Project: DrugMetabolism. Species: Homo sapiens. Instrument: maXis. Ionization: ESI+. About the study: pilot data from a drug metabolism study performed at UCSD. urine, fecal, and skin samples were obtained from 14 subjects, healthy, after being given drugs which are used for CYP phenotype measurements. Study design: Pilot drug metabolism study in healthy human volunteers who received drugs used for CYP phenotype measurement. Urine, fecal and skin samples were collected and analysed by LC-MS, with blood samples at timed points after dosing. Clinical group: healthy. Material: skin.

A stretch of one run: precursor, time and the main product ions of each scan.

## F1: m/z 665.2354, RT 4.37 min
> 50 %: 337.106 351.121. 10–50 %: 338.108 352.124. ≤ 10 %: 331.188 333.200 335.129 339.111 353.137 355.148 357.146 662.395 663.252 663.428.

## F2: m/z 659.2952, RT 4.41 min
> 50 %: 345.180. 10–50 %: 337.105 346.187. ≤ 10 %: 115.073 199.127 289.117 289.164 290.118 337.241 338.104 347.188 349.195 357.154 361.680 387.253 488.310 657.344 657.411.

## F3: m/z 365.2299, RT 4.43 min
> 50 %: 365.234. 10–50 %: 96.051 97.025 113.093 121.097 157.108 175.142 193.128 206.103 289.253 303.224 324.097 334.179 334.199 343.169 363.251. ≤ 10 %: 218.987 219.157.

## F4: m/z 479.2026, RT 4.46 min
> 50 %: 479.205. ≤ 10 %: 109.061 133.086 135.117 189.162 305.169 309.154 354.719 381.032 387.149 407.059 424.784 459.353 476.306 476.399 477.205 477.273 477.312.

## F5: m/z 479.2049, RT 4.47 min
> 50 %: 479.201. 10–50 %: 477.269. ≤ 10 %: 149.129 269.218 277.156 296.307 302.177 308.077 348.119 355.110 382.194 395.236 425.729 432.330 441.430 443.354 459.346 476.927.

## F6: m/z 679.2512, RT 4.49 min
> 50 %: 337.106 365.137. 10–50 %: 338.109 366.140. ≤ 10 %: 335.214 339.108 367.141 676.904 677.418.

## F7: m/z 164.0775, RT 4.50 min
> 50 %: 105.030. 10–50 %: 164.079. ≤ 10 %: 106.033.

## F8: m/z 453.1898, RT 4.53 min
> 50 %: 453.189. ≤ 10 %: 89.057 97.100 145.113 199.150 279.232 307.240 331.145 370.255 393.886 428.117 429.149 433.293 433.335 435.307 437.320 451.239 451.300.

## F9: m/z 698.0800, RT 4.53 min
> 50 %: 698.074. 10–50 %: 696.415. ≤ 10 %: 89.056 133.083 144.073 166.090 177.111 190.126 232.127 265.165 289.188 291.223 333.225 365.136 399.182 407.206 495.253 696.058.

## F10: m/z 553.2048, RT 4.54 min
> 50 %: 553.204. 10–50 %: 551.323. ≤ 10 %: 87.040 102.065 133.081 144.077 149.061 177.111 193.084 255.234 333.093 361.132 388.310 389.307 431.168 550.333 550.625 551.663.

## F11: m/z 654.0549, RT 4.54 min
> 50 %: 654.049. 10–50 %: 89.055 133.084 652.393. ≤ 10 %: 124.081 144.078 166.089 177.111 188.102 210.118 221.142 232.130 247.209 291.232 333.215 365.137 407.205 652.048.

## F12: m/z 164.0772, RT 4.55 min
> 50 %: 105.030. 10–50 %: 164.077. ≤ 10 %: 106.034.

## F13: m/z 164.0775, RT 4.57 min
> 50 %: 105.031. 10–50 %: 164.078. ≤ 10 %: 106.034.

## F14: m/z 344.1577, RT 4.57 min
> 50 %: 163.074. 10–50 %: 105.030 164.077.

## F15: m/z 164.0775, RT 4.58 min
> 50 %: 105.030. 10–50 %: 106.034 164.078.

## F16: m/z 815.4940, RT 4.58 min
> 50 %: 815.487. 10–50 %: 813.006 813.508. ≤ 10 %: 87.040 89.056 127.146 133.084 144.076 166.090 177.112 221.138 243.153 247.204 265.166 287.178 291.232 782.481 812.475.

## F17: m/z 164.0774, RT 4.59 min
> 50 %: 105.030. 10–50 %: 164.077. ≤ 10 %: 106.034.

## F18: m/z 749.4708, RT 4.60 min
> 50 %: 89.056 133.084 177.111 746.965 747.468. 10–50 %: 87.040 124.079 155.097 175.096 199.126 221.137 243.153 247.206 265.166 287.177 291.232 746.436 747.966.

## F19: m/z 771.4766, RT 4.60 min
> 50 %: 133.084 768.980 769.480. 10–50 %: 87.039 89.056 127.146 131.069 166.090 175.096 177.111 199.126 221.138 243.153 247.205 265.165 291.232 335.258 768.449.

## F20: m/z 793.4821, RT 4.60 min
> 50 %: 793.473. 10–50 %: 133.084 790.990 791.497. ≤ 10 %: 87.041 89.056 124.079 144.076 177.111 188.101 199.125 221.138 243.152 265.164 291.233 309.190 760.469 790.464.

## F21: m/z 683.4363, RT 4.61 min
> 50 %: 89.056 133.084 177.112 680.928. 10–50 %: 87.041 124.079 131.069 155.097 165.089 199.125 221.138 243.150 247.207 265.165 291.232 365.135 680.402 681.432.

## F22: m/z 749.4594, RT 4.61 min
> 50 %: 133.084 177.111 746.967 747.467. 10–50 %: 87.039 89.055 131.068 155.098 199.126 221.138 243.151 247.208 265.166 291.235 746.435. ≤ 10 %: 166.090 287.180 738.963.

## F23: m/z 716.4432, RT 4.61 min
> 50 %: 89.056 133.084 177.111 291.231. 10–50 %: 166.089 188.101 210.117 221.141 232.130 247.205 254.142 333.217 355.228 355.732 451.233 713.408 713.911 716.441.

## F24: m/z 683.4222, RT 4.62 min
> 50 %: 133.084 177.111 680.930 681.432. 10–50 %: 87.041 89.056 131.068 155.097 199.125 221.138 243.152 247.206 265.165 287.181 291.231 365.137 672.413 680.402.

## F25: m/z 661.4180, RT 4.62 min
> 50 %: 89.056 133.084 177.112 658.914 659.419. 10–50 %: 85.098 124.078 155.098 165.090 199.125 221.138 243.152 247.206 265.165 291.233 365.138 650.406 658.384.

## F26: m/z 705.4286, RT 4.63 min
> 50 %: 365.137 705.421. 10–50 %: 366.140 702.942. ≤ 10 %: 89.056 133.083 177.112 221.140 243.152 291.232 702.413 703.444.

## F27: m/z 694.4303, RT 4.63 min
> 50 %: 89.056 133.084 144.075 177.110 221.138 291.234 691.397. 10–50 %: 166.089 188.103 210.118 232.129 247.206 276.155 298.169 311.202 333.215 691.897 692.399.

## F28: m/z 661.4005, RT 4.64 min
> 50 %: 661.395. 10–50 %: 658.916 659.418. ≤ 10 %: 89.055 133.084 155.097 165.089 177.111 199.125 221.139 243.152 247.207 265.165 291.233 365.136 650.404 650.910 658.386.

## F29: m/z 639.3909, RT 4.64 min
> 50 %: 639.382. 10–50 %: 636.901. ≤ 10 %: 87.040 89.056 121.064 133.084 146.092 155.098 165.089 177.111 188.103 199.124 221.138 243.151 247.206 291.233 636.375 637.402.

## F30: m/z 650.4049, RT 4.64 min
> 50 %: 89.056 133.083 177.112 647.373. 10–50 %: 144.075 166.090 188.101 210.117 221.140 232.131 254.144 291.233 311.203 333.218 407.207 451.232 495.255 647.870.

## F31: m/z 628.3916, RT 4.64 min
> 50 %: 89.056 133.083 177.111. 10–50 %: 85.099 144.075 166.089 188.103 210.118 232.129 247.207 254.144 276.156 289.192 291.233 407.203 451.232 625.357 628.388.

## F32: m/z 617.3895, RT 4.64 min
> 50 %: 89.056 133.083 177.111 614.884 615.390. 10–50 %: 87.040 121.062 124.078 155.098 165.090 199.125 221.139 243.153 247.205 265.164 291.232 606.381 614.356.

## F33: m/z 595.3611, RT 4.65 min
> 50 %: 595.356. ≤ 10 %: 85.097 89.056 121.061 133.084 155.099 165.090 177.112 199.125 221.137 243.152 247.205 265.164 291.232 584.862 592.350 592.876 593.375.

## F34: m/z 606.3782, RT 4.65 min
> 50 %: 89.057 133.084 166.090 177.111 188.104 210.116 254.141 291.232 603.344. 10–50 %: 85.097 144.075 232.130 289.189 311.202 355.230 407.200 451.225 495.256.

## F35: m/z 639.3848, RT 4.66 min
> 50 %: 639.381. 10–50 %: 636.898. ≤ 10 %: 89.056 133.084 155.099 166.089 177.111 199.122 221.138 243.151 247.205 265.166 291.232 628.401 635.430 636.374 636.435 637.403.

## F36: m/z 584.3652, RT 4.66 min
> 50 %: 89.056 133.083 166.089 177.112 581.333. 10–50 %: 85.097 144.075 188.106 210.116 221.140 232.130 289.191 291.232 407.203 451.227 521.297 582.336 584.362.

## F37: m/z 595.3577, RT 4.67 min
> 50 %: 595.357. ≤ 10 %: 89.056 124.078 133.084 155.097 165.090 175.096 177.112 188.105 199.122 221.139 243.150 291.229 584.368 592.343 592.414 592.877 593.380.

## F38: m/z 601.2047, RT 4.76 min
> 50 %: 601.204. ≤ 10 %: 89.055 133.085 177.108 213.224 233.079 381.093 382.099 415.254 479.167 480.162 517.373 518.371 519.376 583.438 584.436 598.394 599.340.

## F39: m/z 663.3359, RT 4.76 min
> 50 %: 663.336. 10–50 %: 365.136 583.439 661.450. ≤ 10 %: 89.057 133.084 175.095 177.113 184.074 221.141 291.230 363.250 364.256 365.264 366.143 543.389 584.449 660.432.

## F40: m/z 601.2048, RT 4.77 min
> 50 %: 601.204. ≤ 10 %: 133.087 146.093 177.111 233.080 305.247 353.217 363.251 381.092 382.101 415.250 479.166 480.172 518.375 583.437 584.444 598.389 599.363.

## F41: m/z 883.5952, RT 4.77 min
> 50 %: 883.594. ≤ 10 %: 133.086 782.537 783.530 879.641 880.457 880.525 880.650 881.509 881.587.

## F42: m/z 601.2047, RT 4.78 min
> 50 %: 601.205. ≤ 10 %: 85.098 133.085 177.107 233.077 381.095 382.103 416.255 479.167 480.191 584.450 597.392 598.399 598.465 599.352.

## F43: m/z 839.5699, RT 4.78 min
> 50 %: 839.569. ≤ 10 %: 133.083 835.613 836.624 837.483 837.608.

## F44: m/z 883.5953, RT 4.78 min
> 50 %: 883.594. ≤ 10 %: 879.637 880.646 881.569.

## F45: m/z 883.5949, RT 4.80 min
> 50 %: 883.595. ≤ 10 %: 862.608 879.643 880.646.

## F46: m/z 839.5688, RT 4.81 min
> 50 %: 839.570. ≤ 10 %: 177.111 835.614 836.619 837.581.

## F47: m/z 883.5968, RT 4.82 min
> 50 %: 883.595. ≤ 10 %: 177.112 879.581 879.643 880.641 881.524 881.591.

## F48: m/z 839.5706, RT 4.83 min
> 50 %: 839.570. ≤ 10 %: 133.084 835.617 836.613 837.556.

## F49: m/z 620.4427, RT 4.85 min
> 50 %: 620.443. ≤ 10 %: 540.006.

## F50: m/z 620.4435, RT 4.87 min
> 50 %: 620.443. ≤ 10 %: 540.006.

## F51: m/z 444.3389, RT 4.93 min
> 50 %: 444.338. 10–50 %: 389.171. ≤ 10 %: 179.068 259.035 315.098 333.109 371.162 390.173.

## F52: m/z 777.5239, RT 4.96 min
> 50 %: 355.282 445.233. 10–50 %: 356.286 446.236. ≤ 10 %: 357.289 389.170 423.251 447.238.

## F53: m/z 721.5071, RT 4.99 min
> 50 %: 721.507. ≤ 10 %: 400.317 423.438 445.233 467.366 543.338 718.466 719.436 719.473.

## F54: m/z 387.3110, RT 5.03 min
> 50 %: 385.294 387.309. 10–50 %: 75.040 85.095 95.082 109.100 131.067 148.116 199.128 239.237 385.178. ≤ 10 %: 81.067 123.113 155.106 236.082 297.297 325.274 385.351.

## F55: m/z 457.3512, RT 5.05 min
> 50 %: 457.350. 10–50 %: 455.351. ≤ 10 %: 189.163 207.172 208.179 229.159 233.151 247.168 308.295 437.345 438.366.

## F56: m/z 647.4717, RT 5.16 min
> 50 %: 647.470. 10–50 %: 337.105. ≤ 10 %: 133.079 184.069 223.139 247.204 338.107 347.252 393.355 440.324 476.362 644.389 644.432 644.533 645.343 645.446 645.713 645.904.

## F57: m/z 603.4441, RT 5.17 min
> 50 %: 603.445. ≤ 10 %: 133.079 219.204 261.101 283.265 284.268 309.166 341.146 347.263 363.256 365.136 380.217 426.383 568.360 583.426 600.372 601.261 601.394.

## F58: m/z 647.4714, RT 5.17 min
> 50 %: 647.470. 10–50 %: 337.105. ≤ 10 %: 108.083 163.150 259.172 317.177 347.264 457.362 531.374 532.367 559.253 644.342 644.444 644.488 644.880 645.389 645.444 645.490.

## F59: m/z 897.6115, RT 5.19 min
> 50 %: 897.610. ≤ 10 %: 133.082 319.848 369.289 385.200 442.329 471.239 700.381 893.655 893.954 894.023 894.460 894.517 894.554 894.601 895.535 895.601 895.659.

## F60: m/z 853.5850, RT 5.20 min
> 50 %: 853.584. ≤ 10 %: 89.056 381.454 414.320 471.237 513.358 514.355 849.498 849.570 849.624 850.491 850.609 851.480 851.631.

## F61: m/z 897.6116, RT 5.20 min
> 50 %: 897.610. ≤ 10 %: 133.083 153.095 303.088 369.305 370.315 471.238 472.243 495.240 529.354 733.557 893.566 893.659 894.554 894.658 895.528 895.609 895.673.

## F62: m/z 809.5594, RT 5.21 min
> 50 %: 809.559. ≤ 10 %: 133.083 337.106 354.277 403.234 471.235 483.347 495.258 805.483 805.602 806.610 807.486 807.527 807.594.

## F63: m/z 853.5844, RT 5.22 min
> 50 %: 853.584. ≤ 10 %: 191.148 221.152 245.144 282.134 383.316 471.239 597.415 832.636 849.492 849.624 850.002 850.510 850.608 851.469 851.525 851.570 851.627.

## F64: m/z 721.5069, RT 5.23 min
> 50 %: 721.506. ≤ 10 %: 719.415.

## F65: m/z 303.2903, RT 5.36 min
> 50 %: 89.057 107.068. 10–50 %: 237.218. ≤ 10 %: 85.092 90.058 97.063 99.112 111.119 113.129 145.085 195.208 286.221.

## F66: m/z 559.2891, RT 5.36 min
> 50 %: 559.289. ≤ 10 %: 115.071 133.085 175.133 177.110 195.145 209.111 321.206 391.341 410.346 419.225 479.390 480.397 531.415 555.250 556.368 556.464 557.381.

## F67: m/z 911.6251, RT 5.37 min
> 50 %: 911.627. ≤ 10 %: 235.138 411.361 423.300 513.361 559.293 560.301 589.340 601.327 602.298 706.401 754.155 907.526 907.622 907.678 908.631 909.052 909.565.

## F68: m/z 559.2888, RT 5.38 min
> 50 %: 559.289. ≤ 10 %: 89.056 108.083 117.086 123.040 133.080 177.111 233.080 239.147 283.178 347.256 439.337 479.393 480.409 555.869 556.376 556.418 557.388.

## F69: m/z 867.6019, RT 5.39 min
> 50 %: 867.601. ≤ 10 %: 123.040 221.133 309.256 395.413 407.321 415.335 545.346 551.322 552.318 559.292 863.564 863.624 863.854 864.570 864.637 865.577 865.616.

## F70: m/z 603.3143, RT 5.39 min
> 50 %: 603.315. 10–50 %: 601.314. ≤ 10 %: 81.027 175.127 186.122 211.115 215.142 273.196 315.101 365.135 425.336 483.362 499.247 523.427 527.242 545.250 600.432 601.402.

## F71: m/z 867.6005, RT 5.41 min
> 50 %: 867.600. ≤ 10 %: 114.127 201.148 218.815 243.145 309.272 371.219 542.325 545.339 551.317 552.316 783.502 863.513 863.644 864.510 864.598 864.651 865.575.

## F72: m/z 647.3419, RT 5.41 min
> 50 %: 647.341. ≤ 10 %: 117.090 249.149 265.140 325.196 337.104 502.370 527.400 528.399 567.442 568.451 631.441 637.453 644.360 644.471 644.531 645.450.

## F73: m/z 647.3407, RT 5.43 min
> 50 %: 647.341. ≤ 10 %: 337.104 527.388 567.446 645.425.

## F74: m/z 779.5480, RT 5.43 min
> 50 %: 779.548. ≤ 10 %: 167.108 186.141 285.219 309.271 335.248 337.106 343.273 347.264 371.258 659.465 775.460 775.518 775.573 776.543 776.594 777.474 777.536.
